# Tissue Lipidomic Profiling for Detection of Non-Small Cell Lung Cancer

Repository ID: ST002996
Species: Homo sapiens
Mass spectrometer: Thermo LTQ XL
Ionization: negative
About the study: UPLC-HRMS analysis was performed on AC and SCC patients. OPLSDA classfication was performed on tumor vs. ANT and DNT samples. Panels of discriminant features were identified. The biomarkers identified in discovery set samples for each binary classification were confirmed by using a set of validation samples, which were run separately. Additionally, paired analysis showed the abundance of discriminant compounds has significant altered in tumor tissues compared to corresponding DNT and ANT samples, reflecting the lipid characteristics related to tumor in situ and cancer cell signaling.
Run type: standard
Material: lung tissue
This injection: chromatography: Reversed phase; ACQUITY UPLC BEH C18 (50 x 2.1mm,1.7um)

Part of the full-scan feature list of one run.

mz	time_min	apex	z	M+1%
392.9310	11.74	1.8e4	-	-
187.0507	11.74	1.8e4	-	-
399.9605	11.74	1.7e4	-	-
110.0235	11.76	3.8e4	-	-
187.0255	11.76	3.4e4	-	-
140.0343	11.76	3.4e4	-	-
352.9536	11.76	3.3e4	-	-
607.0436	11.76	2.6e4	-	-
369.1214	11.76	2.6e4	-	-
124.9981	11.76	2.4e4	-	-
165.0297	11.76	2.3e4	-	-
179.0349	11.76	2.3e4	-	-
528.0861	11.76	2.1e4	-	-
331.9729	11.76	2.1e4	-	-
234.1581	11.76	2.1e4	-	-
683.1217	11.78	2.4e4	-	-
396.1128	11.78	2.3e4	-	-
150.0300	11.78	2.3e4	-	-
198.0667	11.80	2.7e4	-	-
294.0348	11.80	2.3e4	-	-
307.1455	11.80	2.1e4	-	-
198.9661	11.80	2.1e4	-	-
193.0514	11.80	2.0e4	-	-
176.0345	11.80	1.9e4	-	-
150.9819	11.80	1.9e4	-	-
539.0543	11.82	3.2e4	-	-
308.0407	11.84	2.6e4	-	-
327.0716	11.84	2.3e4	-	-
226.0368	11.84	2.2e4	-	-
255.0725	11.84	2.2e4	-	-
187.0372	11.86	2.3e4	-	-
257.9684	11.86	1.9e4	-	-
387.0107	11.86	1.9e4	-	-
683.2265	11.88	3.6e4	-	-
442.9975	11.88	2.6e4	-	-
471.0787	11.88	2.4e4	-	-
300.9026	11.88	2.3e4	-	-
166.9236	11.88	1.9e4	-	-
310.1319	11.88	1.6e4	-	-
184.8891	11.90	2.8e4	-	-
